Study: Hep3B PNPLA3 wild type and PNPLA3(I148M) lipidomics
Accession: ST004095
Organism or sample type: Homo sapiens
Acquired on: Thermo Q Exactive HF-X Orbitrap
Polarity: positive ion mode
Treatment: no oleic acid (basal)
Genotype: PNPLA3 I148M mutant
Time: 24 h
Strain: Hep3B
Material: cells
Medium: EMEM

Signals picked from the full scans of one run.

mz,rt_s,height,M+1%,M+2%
294.1545,59,1.7e6,11,-
224.1855,59,1.1e6,-,-
309.2268,59,7.9e5,-,-
269.1358,59,7.4e5,-,-
476.2640,59,6.5e5,-,-
261.1096,60,5.8e6,15,-
429.1905,60,2.1e6,26,-
207.1590,60,1.6e6,14,15
446.2173,60,1.6e6,26,-
346.2524,60,1.8e6,28,-
310.2220,60,7.1e5,-,-
322.1858,62,3.1e6,19,-
273.0907,62,1.1e6,23,-
317.1358,62,9.9e5,-,-
447.2010,62,9.4e5,30,-
228.1382,62,7.6e5,-,-
293.1956,62,6.8e5,-,-
259.1229,63,9.4e5,25,-
476.2451,63,7.5e5,-,-
228.1957,63,1.5e6,18,-
675.3139,63,8.5e5,-,-
239.1277,63,6.3e5,-,-
340.2114,64,1.3e6,-,-
297.1329,64,1.0e6,-,-
357.9558,65,1.2e6,-,-
359.9534,65,6.9e5,-,-
503.3108,66,1.7e6,32,-
365.3160,66,1.6e6,28,-
338.2533,66,1.3e6,-,-
515.3191,66,1.3e6,-,-
318.1908,66,1.2e6,-,-
295.1173,66,1.0e6,33,-
463.1677,66,6.4e5,-,-
343.2087,66,6.2e5,-,-
488.2998,67,7.3e6,34,6
446.2532,67,4.6e6,28,-
846.4416,67,4.2e6,52,20
544.3629,67,3.0e6,-,-
867.3709,67,2.5e6,58,-
504.2764,67,1.4e6,30,-
397.2004,67,1.2e6,38,-
873.4508,67,1.0e6,47,-
502.2796,67,8.6e5,-,-
851.3966,68,2.0e6,61,19
214.3624,68,9.8e5,-,-
417.6946,68,8.6e5,-,-
412.7497,68,8.5e5,-,-
415.2438,69,1.5e6,-,-
460.3069,70,1.2e6,-,-
299.1828,70,8.9e5,-,-
294.2272,70,7.5e5,-,-
486.2657,70,6.7e5,-,-
225.1960,71,3.7e6,18,-
514.3159,71,3.2e6,-,-
473.2641,71,1.5e6,32,-
315.1222,71,1.2e6,27,-
545.3660,71,1.1e6,-,-
460.2993,71,1.0e6,-,-
483.2486,71,9.8e5,-,-
476.2901,71,8.1e5,-,-
249.2057,71,7.3e5,-,-
457.3968,71,6.4e5,-,-
332.1489,72,2.6e6,20,-
751.3080,72,1.0e6,-,-
274.2738,73,3.5e6,22,-
360.1800,73,2.7e6,25,-
331.2487,73,8.0e5,-,-
353.0780,73,7.8e5,-,-
343.2951,73,2.4e6,29,-
229.6741,73,1.1e6,-,-
230.1902,73,1.1e6,-,-
313.3210,74,5.1e6,21,2
288.2894,74,3.2e6,19,-
240.2320,74,1.1e6,16,-
272.2582,77,8.8e5,17,-
306.2636,83,4.6e6,18,2
304.2997,84,7.5e6,23,2
250.1589,84,2.5e6,23,-
230.2478,84,2.3e6,14,-
785.6510,84,7.7e5,61,16
388.2115,86,6.6e6,25,4
387.1911,86,1.0e6,-,-
360.1803,89,4.2e6,23,4
343.1537,90,2.8e6,22,-
288.2531,90,2.6e6,17,-
381.1096,90,1.3e6,-,-
312.2296,92,1.1e6,17,-
232.1120,92,7.2e5,20,-
430.3475,92,6.7e5,65,-
280.2633,93,1.1e6,20,-
298.2739,93,1.1e6,18,-
264.1745,94,3.1e6,22,-
291.2316,94,7.6e5,21,-
267.1718,95,5.0e6,14,1
298.3467,95,6.4e5,22,-
371.3265,97,7.8e5,21,-
378.3211,99,6.2e5,25,-
279.1590,100,7.4e6,18,2
301.1409,100,5.2e6,17,-
324.2167,100,3.2e6,22,-
317.1148,100,1.3e6,20,8
342.1674,100,1.3e6,23,-
579.2926,100,9.2e5,39,7
316.3208,100,6.5e5,24,-
468.3085,104,5.5e6,25,4
568.3398,107,6.6e5,34,10
468.3893,108,9.4e5,31,-
512.4156,109,1.4e6,33,6
556.4417,110,1.4e6,34,6
544.3398,112,1.4e6,31,8
452.2770,114,8.4e5,22,-
332.3310,114,1.7e6,25,-
425.2144,114,1.5e6,24,-
502.2928,114,1.3e6,29,-
448.2903,114,1.1e6,23,-
403.2325,114,1.0e6,22,-
258.2791,117,7.0e5,18,-
520.3397,123,1.2e6,33,6
482.3241,125,2.7e6,26,5
316.2845,127,9.9e5,18,-
326.3779,128,1.4e6,25,-
590.3513,130,1.1e6,41,11
330.3364,130,7.8e5,24,-
562.3193,130,7.7e5,36,8
545.2928,130,7.2e5,38,-
339.2892,132,1.2e6,23,-
508.3397,134,1.3e6,29,5
302.3051,135,1.8e6,18,-
546.3552,140,7.0e5,34,9
452.3369,144,6.5e5,-,-
530.3479,146,2.1e6,33,7
485.2895,146,1.1e6,36,-
502.3160,146,1.1e6,33,5
529.3271,146,9.4e5,18,-
482.4049,147,1.8e6,-,-
688.5201,147,1.2e6,33,-
350.3261,148,1.0e6,25,-
644.4939,149,1.9e6,38,-
400.3417,150,4.0e6,29,-
394.3524,150,6.6e5,-,-
600.4677,151,2.5e6,34,7
311.2554,151,6.8e5,-,-
438.3787,153,1.0e6,39,-
556.4415,154,3.2e6,30,8
429.2608,155,1.3e6,29,-
534.2950,155,1.3e6,34,-
493.1235,155,1.1e6,-,-
499.5866,155,1.1e6,-,-
991.6707,155,7.9e5,42,-
478.3289,155,7.4e5,36,-
502.3473,155,6.5e5,-,-
580.2915,155,6.1e5,-,-
512.4155,155,3.8e6,31,7
476.2745,157,1.5e6,24,-
313.2734,157,1.3e6,26,-
468.3892,158,3.9e6,23,5
716.5511,158,8.2e5,-,-
540.4467,160,1.5e6,36,-
452.3942,160,8.6e5,32,-
760.5783,160,7.2e5,40,-
424.3628,161,2.7e6,29,29
544.3369,162,3.2e6,31,7
584.4729,162,1.5e6,-,-
525.8593,162,8.6e5,-,-
532.9770,162,7.2e5,-,-
464.3579,163,6.4e6,27,5
363.3102,163,1.3e6,19,-
469.3131,163,1.3e6,29,-
672.5251,163,1.1e6,-,-
492.3890,163,8.7e5,-,-
567.3551,163,8.5e5,34,-
380.3367,164,1.9e6,23,-
594.3763,164,9.2e5,34,-
408.3681,164,7.5e5,29,-
550.3744,164,8.0e5,-,-
529.4356,164,7.6e5,27,-
681.3424,164,7.6e5,-,-
486.3455,165,1.3e6,-,-
336.3105,165,9.0e5,20,-
509.3342,165,9.0e5,20,-
502.2896,167,6.9e5,-,-
360.3620,168,1.2e6,27,-
420.3317,173,1.6e6,25,-
425.2870,173,8.8e5,23,-
448.3628,173,6.5e5,30,-
650.4385,175,9.8e5,37,8
654.3316,176,1.5e6,37,9
637.3050,176,1.4e6,35,-
682.3647,176,8.9e5,45,11
480.3447,183,2.6e6,27,-
603.4968,186,9.1e5,76,-
622.4076,187,8.8e5,37,9
482.3606,188,2.2e6,27,5
510.3554,192,8.4e6,28,5
470.2147,193,8.5e5,26,48
408.2929,194,4.4e6,26,4
468.3084,196,9.4e5,25,-
358.3677,198,1.3e6,23,-
666.4338,199,7.3e5,40,9
536.3710,200,1.3e6,33,6
508.3763,200,7.5e5,33,-
554.1758,208,1.3e6,47,31
371.1011,208,8.0e5,32,16
582.2078,208,6.1e5,42,30
716.5514,222,1.0e6,39,10
430.3890,222,7.3e5,24,-
672.5252,225,1.7e6,42,9
628.4991,229,2.5e6,38,10
650.4386,230,4.9e6,37,9
428.3729,230,1.4e6,27,-
374.3625,231,1.4e6,22,-
584.4728,232,3.2e6,34,8
540.4466,235,4.0e6,31,7
524.4071,237,1.1e6,-,-
520.8802,238,8.5e5,-,-
527.8961,238,8.3e5,-,-
496.4204,239,3.7e6,32,6
676.4543,239,1.5e6,-,-
562.3263,239,1.2e6,31,-
504.3057,244,1.9e6,25,5
341.3047,244,1.6e6,23,-
379.2813,244,1.2e6,28,-
464.3138,244,7.0e5,41,-
352.2455,244,6.2e5,20,-
550.3863,244,7.6e6,33,6
452.3941,244,2.6e6,27,-
408.3680,248,1.9e6,26,-
391.3412,248,9.1e5,22,-
508.3397,249,1.8e6,30,5
364.3417,254,7.5e5,20,-
430.3639,271,1.5e6,26,5
538.3866,271,1.1e6,34,5
228.1958,271,9.3e5,14,-
408.3082,271,7.2e5,27,-
431.3842,272,1.5e6,31,-
226.1801,272,7.4e5,15,-
508.3761,283,1.2e6,32,-
466.3290,289,7.5e5,27,-
678.4701,289,7.1e5,40,-
628.1946,295,1.7e6,54,39
510.3918,295,1.3e6,31,-
538.3866,296,2.6e6,29,6
430.3639,301,1.1e6,24,5
431.3842,301,1.1e6,24,-
228.1958,301,1.0e6,15,-
747.6814,311,2.2e6,30,-
284.2946,319,2.5e6,18,-
429.2102,323,1.8e6,26,10
452.2860,323,6.7e5,25,-
746.6783,331,4.2e6,-,-
745.6564,333,4.4e6,-,-
723.6006,333,3.3e6,52,14
725.6874,333,7.6e5,-,-
435.3213,338,4.5e6,-,-
450.3572,342,1.6e6,33,-
520.4357,345,1.2e6,36,-
798.5870,347,8.2e6,49,17
819.5161,347,4.9e6,52,21
209.0807,347,2.6e6,15,-
279.1588,347,2.3e6,21,-
464.3366,347,2.0e6,34,-
436.3252,347,1.3e6,18,-
438.3481,347,7.7e5,-,-
464.3731,348,1.0e6,-,-
783.5739,350,1.1e6,51,16
393.2972,357,4.9e6,25,3
371.3153,357,1.6e6,25,-
416.3731,357,1.5e6,28,-
388.3418,357,8.7e5,23,-
578.4178,360,9.5e5,33,8
552.4022,363,3.1e6,32,7
536.3709,364,7.5e5,33,-
510.3554,366,1.1e6,32,-
665.5974,370,2.1e6,46,-
739.5735,370,1.1e6,-,-
748.6850,370,7.3e5,-,-
746.6732,373,4.2e6,56,-
683.6081,373,1.9e6,48,14
718.6458,373,1.3e6,45,14
723.6007,374,7.0e6,51,14
745.6563,374,6.9e6,-,-
570.4573,374,2.5e6,-,-
614.4835,374,2.4e6,-,-
658.5097,374,1.9e6,-,-
725.6874,374,1.7e6,34,-
699.6033,374,1.5e6,52,-
926.6877,374,7.2e5,101,-
526.4311,375,2.3e6,32,-
367.3357,376,1.1e6,30,-
401.3412,382,9.5e5,27,-
702.2139,384,2.9e6,64,50
729.2245,384,1.1e6,49,39
482.4048,390,1.6e6,-,-
702.5362,390,1.4e6,-,-
723.6008,391,7.5e6,51,-
745.6565,391,7.2e6,-,-
739.5736,391,1.4e6,44,15
700.6067,391,8.2e5,-,-
615.4869,391,8.1e5,-,-
683.6568,395,1.2e6,-,-
725.6077,395,9.7e5,-,-
790.5883,395,7.2e5,-,-
703.6281,396,4.9e6,30,-
725.6875,396,1.4e6,44,-
571.4607,396,8.7e5,-,-
312.3259,398,2.3e6,16,-
681.8447,401,6.8e5,109,-
494.3603,405,2.2e6,31,-
701.1926,410,6.2e5,128,-
538.4232,413,1.6e6,32,-
463.3533,414,1.2e6,32,8
482.3241,414,9.3e5,-,-
859.6056,425,9.6e5,65,19
760.6931,425,6.5e5,-,-
441.2974,426,5.1e6,29,5
419.3154,426,5.0e6,27,4
746.6730,426,4.0e6,58,16
464.3731,426,2.4e6,36,6
457.2713,426,1.4e6,-,-
683.6082,428,2.2e6,47,-
699.6034,428,1.7e6,-,-
729.6502,428,1.2e6,51,-
665.5976,429,2.5e6,54,12
718.6459,429,1.6e6,50,-
312.3259,429,9.8e5,18,-
352.2456,429,6.6e5,25,-
338.3415,436,2.1e6,21,-
360.3233,436,7.6e5,23,-
470.4202,437,9.9e5,35,-
492.4026,437,8.4e5,33,-
647.5120,442,7.5e5,40,-
344.2946,446,9.1e5,28,-
776.2321,447,1.9e6,73,60
803.2430,447,7.4e5,70,57
385.2735,450,5.3e6,26,4
867.5169,450,1.7e6,54,18
889.4987,450,1.1e6,54,16
729.6502,450,9.7e5,48,-
722.5329,452,6.9e5,-,-
772.5483,454,9.3e5,52,-
759.6721,454,6.2e5,-,-
606.4491,455,2.9e6,39,8
564.4022,455,2.1e6,33,7
810.5275,456,2.1e6,50,17
746.6713,457,2.7e6,-,-
673.5279,457,2.6e6,39,9
311.2578,457,9.9e5,21,-
650.4754,460,2.7e6,40,11
814.5591,460,1.2e6,53,-
580.4337,463,1.3e6,33,7
538.3867,465,1.9e6,32,5
836.5439,476,8.6e5,49,-
661.5278,488,1.6e6,41,9
822.5642,496,1.2e6,51,-
722.5331,496,6.8e5,45,-
798.5639,497,4.0e6,46,-
886.5589,498,1.1e6,55,20
824.5796,501,1.6e6,48,-
852.5536,502,1.6e6,58,-
340.3572,502,7.0e5,21,-
676.4910,504,4.2e6,42,10
772.5488,504,9.3e5,48,-
774.5634,504,7.8e5,48,-
874.5430,504,1.0e6,49,16
597.4875,504,8.4e5,50,-
719.5699,505,1.0e6,47,-
776.5774,506,1.1e6,-,-
800.5767,506,1.1e6,41,-
664.4908,507,1.3e6,-,-
687.5432,510,1.2e6,39,-
774.5038,511,9.1e5,47,-
522.3919,511,9.0e5,35,-
850.2510,514,1.5e6,71,59
717.5539,517,3.3e6,52,-
429.3725,517,2.5e6,-,-
430.3790,517,1.5e6,35,6
710.4752,518,3.0e6,42,-
469.3650,518,1.6e6,36,-
679.5747,518,1.3e6,53,-
448.3907,518,8.5e5,30,-
271.1514,520,7.6e5,12,-
640.5855,522,6.4e5,30,-
828.5535,524,2.3e6,52,-
657.5924,524,5.2e6,49,-
812.5431,525,4.6e6,47,15
566.4540,525,3.3e6,36,7
313.2734,525,2.3e6,18,-
795.5160,525,1.4e6,43,14
639.5820,525,1.3e6,-,-
817.4977,525,8.7e5,48,21
498.4513,527,9.1e5,39,-
1169.7154,527,8.8e5,59,29
520.4334,527,7.7e5,44,-
1022.6619,528,7.7e5,60,24
758.4722,529,1.3e6,40,13
595.4721,529,1.2e6,40,-
857.5166,529,1.0e6,54,-
874.5434,530,2.8e6,53,22
597.4875,530,2.4e6,43,11
674.6193,530,8.5e5,-,-
